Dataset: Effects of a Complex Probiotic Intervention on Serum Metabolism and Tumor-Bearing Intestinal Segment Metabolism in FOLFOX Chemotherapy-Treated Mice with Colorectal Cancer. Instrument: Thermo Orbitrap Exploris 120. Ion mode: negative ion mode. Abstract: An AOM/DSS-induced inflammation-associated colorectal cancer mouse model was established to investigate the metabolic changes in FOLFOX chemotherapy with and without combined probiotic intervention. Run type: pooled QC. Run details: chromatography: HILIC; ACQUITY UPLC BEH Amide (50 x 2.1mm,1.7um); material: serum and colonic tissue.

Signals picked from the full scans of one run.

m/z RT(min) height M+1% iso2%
823.523 1.72 8.2e5 - -
880.533 1.72 8.1e5 - -
311.222 1.72 7.9e5 - -
617.271 1.72 7.6e5 36 -
749.534 1.72 7.3e5 - -
250.107 1.72 7.2e5 - -
715.573 1.72 6.9e5 - -
81.724 1.72 6.9e5 - -
296.099 1.72 6.8e5 - -
122.975 1.72 6.8e5 - -
395.099 1.72 6.7e5 - -
165.019 1.72 6.3e5 - -
226.011 1.72 6.2e5 - -
839.497 1.72 6.0e5 30 80
227.043 1.72 6.0e5 - -
84.839 1.72 5.3e5 - -
739.462 1.72 5.1e5 - -
886.546 1.72 4.8e5 - -
869.422 1.72 4.5e5 - -
825.521 1.72 4.3e5 - -
217.029 1.72 4.3e5 - -
157.061 1.72 4.2e5 - -
807.612 1.72 4.0e5 - -
882.546 1.72 3.7e5 - -
871.422 1.72 3.6e5 - -
119.946 1.72 3.5e5 - -
99.045 1.72 3.5e5 - -
230.024 1.72 3.3e5 - -
831.500 1.72 3.2e5 - -
905.595 1.72 3.2e5 - -
85.029 1.72 2.7e5 - -
198.017 1.72 2.7e5 - -
184.385 1.72 2.6e5 - -
774.540 1.72 2.5e5 - -
875.666 1.72 2.1e5 - -
298.069 1.73 1.8e6 - -
901.541 1.73 1.2e6 - -
293.175 1.73 1.1e6 - -
898.540 1.73 9.5e5 60 40
163.060 1.73 7.4e5 - -
84.951 1.73 6.9e5 - -
373.149 1.73 6.9e5 - -
822.515 1.73 5.5e5 - -
838.483 1.73 4.8e5 - -
871.549 1.73 4.7e5 - -
855.496 1.73 4.2e5 - -
279.134 1.73 4.2e5 - -
496.246 1.73 4.1e5 - -
345.169 1.73 3.6e5 - -
776.555 1.73 2.9e5 - -
81.836 1.73 2.8e5 - -
236.104 1.73 2.8e5 - -
538.292 1.73 2.7e5 - -
896.527 1.73 2.7e5 - -
82.393 1.73 2.2e5 - -
283.986 1.74 7.6e5 - -
685.524 1.74 7.3e5 - -
75.008 1.74 6.1e5 - -
861.547 1.74 4.3e5 - -
335.100 1.74 3.8e5 - -
870.676 1.74 3.6e5 - -
785.578 1.74 3.3e5 - -
815.625 1.74 3.3e5 - -
116.972 1.74 3.1e5 - -
87.735 1.74 2.9e5 - -
369.227 1.74 2.6e5 - -
163.039 1.74 2.6e5 - -
211.000 1.74 2.3e5 - -
145.050 1.74 2.0e5 - -
593.271 1.74 1.8e5 - -
223.075 1.75 7.3e5 - -
415.160 1.75 6.9e5 - -
129.055 1.75 6.7e5 - -
87.045 1.75 6.3e5 - -
80.391 1.75 3.2e5 - -
115.003 1.75 3.0e5 - -
329.151 1.75 2.9e5 - -
151.948 1.75 2.8e5 - -
121.029 1.75 2.6e5 - -
241.216 1.75 2.5e5 - -
819.492 1.75 2.3e5 81 -
240.035 1.75 2.2e5 - -
162.982 1.75 2.0e5 - -
833.515 1.75 1.9e5 - -
80.965 1.75 1.9e5 - -
117.055 1.76 2.0e6 - -
577.299 1.76 1.8e6 - -
805.604 1.76 1.8e6 55 -
775.593 1.76 1.3e6 44 -
214.027 1.76 1.2e6 - -
134.061 1.76 9.7e5 - -
819.538 1.76 8.8e5 - -
744.561 1.76 5.1e5 - -
878.601 1.76 4.5e5 - -
923.592 1.76 4.3e5 - -
821.539 1.76 3.5e5 - -
200.032 1.76 2.8e5 - -
90.027 1.76 2.6e5 - -
553.304 1.76 2.5e5 - -
843.658 1.76 2.4e5 - -
893.581 1.76 2.2e5 - -
133.050 1.76 2.2e5 - -
221.154 1.76 2.1e5 - -
112.015 1.76 1.9e5 - -
211.928 1.76 1.8e5 - -
188.092 1.77 1.7e6 - -
182.075 1.77 1.7e6 - -
256.235 1.77 1.4e6 - -
219.058 1.77 1.3e6 - -
843.580 1.77 1.2e6 - -
112.985 1.77 9.4e5 - -
131.034 1.77 8.2e5 - -
835.512 1.77 5.0e5 - -
84.843 1.77 5.0e5 - -
687.503 1.77 4.5e5 - -
963.606 1.77 4.4e5 - -
84.396 1.77 4.2e5 - -
701.411 1.77 4.2e5 - -
673.526 1.77 3.2e5 - -
594.376 1.77 2.5e5 - -
176.038 1.79 1.7e6 - -
181.086 1.79 9.8e5 - -
189.058 1.79 9.7e5 - -
282.251 1.79 9.3e5 16 -
819.623 1.79 9.3e5 - -
902.544 1.79 6.1e5 34 -
816.574 1.79 4.5e5 - -
184.097 1.79 3.7e5 - -
162.022 1.79 2.9e5 - -
660.258 1.79 2.0e5 - -
145.014 1.79 1.9e5 - -
265.118 1.80 1.2e6 - -
750.538 1.80 1.1e6 - -
874.661 1.80 5.4e5 - -
393.263 1.80 4.3e5 - -
83.063 1.80 3.1e5 - -
130.087 1.80 2.9e5 - -
277.216 1.80 2.2e5 - -
86.024 1.80 1.6e5 - -
115.040 1.81 1.2e6 - -
614.453 1.81 8.2e5 - -
803.587 1.81 8.0e5 76 -
701.558 1.81 7.6e5 - -
642.484 1.81 6.6e5 61 -
119.016 1.81 5.0e5 - -
975.570 1.81 4.7e5 - -
151.039 1.81 2.9e5 - -
518.360 1.81 2.8e5 - -
187.097 1.81 2.6e5 - -
298.183 1.81 1.9e5 - -
237.060 1.81 1.7e5 - -
492.344 1.82 1.7e6 28 -
666.468 1.82 1.6e6 39 -
457.234 1.82 1.5e6 - -
642.426 1.82 1.2e6 40 38
529.299 1.82 1.1e6 - -
193.050 1.82 8.4e5 - -
542.322 1.82 7.3e5 - -
146.965 1.82 6.7e5 - -
1101.657 1.82 6.4e5 - -
626.399 1.82 4.8e5 - -
76.970 1.82 4.7e5 - -
401.208 1.82 4.5e5 - -
139.037 1.82 4.4e5 - -
634.261 1.82 4.0e5 - -
636.260 1.82 3.9e5 - -
463.281 1.82 3.7e5 - -
179.988 1.82 3.7e5 - -
588.438 1.82 3.7e5 - -
614.275 1.82 3.1e5 - -
215.022 1.82 2.6e5 - -
307.094 1.82 2.5e5 - -
520.245 1.82 2.5e5 - -
669.446 1.82 2.2e5 - -
574.344 1.82 2.1e5 - -
889.700 1.82 1.9e5 - -
508.339 1.83 1.8e6 33 -
1081.688 1.83 1.4e6 - -
116.928 1.83 9.6e5 - -
514.305 1.83 6.4e5 - -
97.040 1.83 6.0e5 - -
1083.690 1.83 5.9e5 - -
624.386 1.83 5.1e5 - -
618.287 1.83 4.8e5 - -
576.365 1.83 4.4e5 - -
459.251 1.83 4.2e5 - -
131.071 1.83 3.6e5 - -
259.012 1.83 3.5e5 - -
796.367 1.83 3.3e5 - -
587.356 1.83 3.3e5 - -
632.263 1.83 3.3e5 - -
652.453 1.83 3.0e5 - -
640.412 1.83 2.9e5 62 -
517.255 1.83 2.8e5 - -
628.410 1.83 2.7e5 - -
854.543 1.83 2.0e5 - -
865.645 1.83 1.7e5 - -
199.169 1.83 1.6e5 - -
1077.653 1.84 2.0e6 53 -
1079.668 1.84 1.7e6 60 -
544.316 1.84 1.3e6 28 40
1073.623 1.84 9.8e5 - -
182.012 1.84 5.8e5 - -
1105.742 1.84 5.5e5 42 -
614.395 1.84 5.1e5 - -
217.061 1.84 4.9e5 - -
622.371 1.84 4.9e5 - -
640.334 1.84 4.7e5 - -
628.232 1.84 4.6e5 - -
664.452 1.84 4.1e5 - -
576.284 1.84 3.2e5 - -
516.303 1.84 2.6e5 - -
216.123 1.84 2.6e5 - -
227.201 1.84 2.3e5 - -
172.957 1.84 2.2e5 - -
147.029 1.84 2.1e5 - -
641.088 1.84 2.1e5 - -
1105.677 1.84 2.0e5 - -
665.381 1.84 2.0e5 - -
877.541 1.84 1.7e5 - -
1053.658 1.85 1.8e6 53 36
409.234 1.85 1.4e6 21 -
638.438 1.85 1.3e6 39 -
1075.634 1.85 1.2e6 77 -
538.350 1.85 1.2e6 31 -
273.170 1.85 1.1e6 - -
284.266 1.85 8.5e5 - -
612.259 1.85 6.0e5 31 44
636.303 1.85 5.5e5 - -
177.040 1.85 4.6e5 - -
662.361 1.85 3.4e5 - -
608.355 1.85 3.3e5 - -
571.335 1.85 3.2e5 - -
244.082 1.85 3.0e5 - -
106.041 1.85 2.8e5 - -
494.323 1.85 2.8e5 - -
297.242 1.85 2.8e5 - -
262.092 1.85 1.7e5 - -
262.059 1.86 6.4e5 - -
588.258 1.86 6.0e5 - -
598.371 1.86 5.2e5 - -
325.088 1.86 5.0e5 - -
161.081 1.86 4.5e5 - -
590.254 1.86 4.4e5 - -
604.233 1.86 3.7e5 - -
1043.605 1.86 3.7e5 - -
628.279 1.86 3.5e5 - -
652.277 1.86 3.3e5 - -
844.606 1.86 3.3e5 - -
606.230 1.86 2.7e5 - -
88.004 1.86 2.6e5 - -
499.245 1.86 2.4e5 - -
630.228 1.86 2.3e5 - -
88.040 1.86 2.2e5 - -
887.681 1.86 2.0e5 - -
552.283 1.86 1.9e5 - -
217.002 1.87 2.1e6 - -
636.347 1.87 1.4e6 30 -
151.006 1.87 1.1e6 - -
660.347 1.87 9.5e5 36 -
1019.607 1.87 9.2e5 56 27
226.082 1.87 8.3e5 - -
201.025 1.87 6.9e5 - -
612.302 1.87 6.9e5 - -
652.320 1.87 6.7e5 - -
461.107 1.87 6.6e5 - -
676.322 1.87 4.9e5 - -
659.510 1.87 4.5e5 - -
636.420 1.87 3.9e5 - -
113.024 1.87 3.5e5 - -
286.103 1.87 3.4e5 - -
537.329 1.87 3.2e5 - -
614.303 1.87 2.6e5 - -
712.332 1.87 2.4e5 - -
570.337 1.87 2.1e5 - -
241.216 1.87 1.8e5 - -
114.055 1.87 1.4e5 - -
628.322 1.89 2.0e6 - -
1049.681 1.89 1.8e6 67 -
871.687 1.89 1.6e6 52 24
1097.625 1.89 1.4e6 73 59
1145.679 1.89 1.1e6 46 -
277.082 1.89 7.7e5 - -
155.001 1.89 6.2e5 - -
253.216 1.89 6.0e5 - -
869.671 1.89 5.8e5 - -
1124.636 1.89 5.7e5 - -
995.607 1.89 5.1e5 54 -
1123.629 1.89 4.9e5 - -
235.973 1.89 3.6e5 - -
528.284 1.89 3.5e5 - -
724.322 1.89 3.4e5 - -
450.298 1.89 3.2e5 - -
611.369 1.89 2.7e5 - -
564.329 1.89 2.5e5 - -
670.369 1.89 1.9e5 - -
257.238 1.89 1.4e5 - -
572.347 1.90 1.3e6 28 41
552.329 1.90 1.2e6 28 -
552.307 1.90 1.2e6 - -
280.235 1.90 8.2e5 - -
708.347 1.90 7.5e5 42 -
630.373 1.90 7.3e5 - -
1125.648 1.90 6.7e5 - -
156.066 1.90 6.1e5 - -
460.282 1.90 5.8e5 - -
80.965 1.90 4.1e5 - -
482.313 1.90 4.1e5 - -
599.370 1.90 3.2e5 - -
297.206 1.90 2.5e5 - -
125.899 1.90 2.4e5 - -
869.551 1.91 1.6e6 57 -
664.379 1.91 1.3e6 - -
604.322 1.91 1.2e6 - -
895.568 1.91 9.9e5 - -
1169.680 1.91 9.5e5 74 -
777.572 1.91 9.0e5 40 -
1103.654 1.91 8.5e5 57 -
288.618 1.91 5.8e5 - -
1127.656 1.91 5.6e5 - -
248.092 1.91 5.5e5 - -
1023.636 1.91 4.0e5 - -
1056.662 1.91 3.6e5 - -
294.178 1.91 2.5e5 - -
1079.669 1.92 1.2e6 - -
98.024 1.92 1.2e6 - -
176.038 1.92 1.0e6 - -
1147.690 1.92 9.4e5 - -
680.351 1.92 7.9e5 - -
594.375 1.92 7.4e5 - -
123.901 1.92 5.1e5 - -
610.371 1.92 4.9e5 - -
775.558 1.92 4.9e5 - -
211.108 1.92 4.5e5 - -
101.061 1.93 2.1e6 - -
506.324 1.93 2.0e6 - -
897.544 1.93 2.0e6 56 -
1123.691 1.93 1.2e6 - -
101.172 1.93 1.1e6 - -
214.108 1.93 4.0e5 - -
98.729 1.94 1.6e6 - -
221.640 1.94 1.4e6 - -
895.530 1.94 1.3e6 84 -
967.549 1.94 1.0e6 - -
565.360 1.94 9.1e5 - -
674.386 1.94 7.6e5 - -
158.060 1.95 7.2e5 - -
73.029 1.95 5.6e5 - -
544.315 1.95 5.4e5 - -
1047.638 1.95 4.4e5 - -
152.022 1.95 3.9e5 - -
309.206 1.95 3.4e5 - -
452.277 1.96 1.8e6 25 -
214.021 1.96 1.2e6 - -
600.328 1.96 1.0e6 - -
670.356 1.96 7.6e5 - -
806.494 1.96 6.3e5 - -
507.327 1.96 5.8e5 - -
219.175 1.96 3.4e5 - -
269.247 1.96 3.1e5 - -
855.498 1.97 1.6e6 71 -
782.494 1.97 1.4e6 - -
646.357 1.97 1.4e6 27 -
566.346 1.97 1.4e6 23 -
1009.611 1.97 1.1e6 - -
1063.688 1.97 9.8e5 - -
249.087 1.97 8.2e5 - -
660.347 1.97 6.3e5 - -
435.250 1.97 4.8e5 - -
433.235 1.97 3.6e5 - -
327.232 1.97 3.5e5 - -
144.587 1.97 2.9e5 - -
1043.605 1.98 1.6e6 - -
576.329 1.98 1.5e6 34 -
95.615 1.98 1.3e6 - -
786.401 1.98 1.0e6 - -
555.393 1.98 9.5e5 - -
564.329 1.98 8.5e5 - -
119.298 1.98 7.6e5 - -
494.322 1.98 6.1e5 - -
119.409 1.98 5.1e5 - -
389.289 1.98 2.1e5 - -
95.839 1.99 2.1e6 - -
537.329 1.99 1.9e6 25 -
116.631 1.99 1.3e6 - -
1047.658 1.99 9.0e5 - -
138.587 1.99 6.8e5 - -
116.742 1.99 6.6e5 - -
1071.658 1.99 4.2e5 - -
205.028 1.99 3.1e5 - -
132.867 1.99 2.9e5 - -
641.088 1.99 2.7e5 - -
92.725 2.01 1.8e6 - -
831.499 2.01 1.5e6 57 -
119.034 2.01 1.5e6 - -
652.320 2.01 1.4e6 33 -
409.234 2.01 1.3e6 - -
103.035 2.01 9.4e5 - -
568.393 2.01 8.2e5 - -
999.636 2.01 7.3e5 50 -
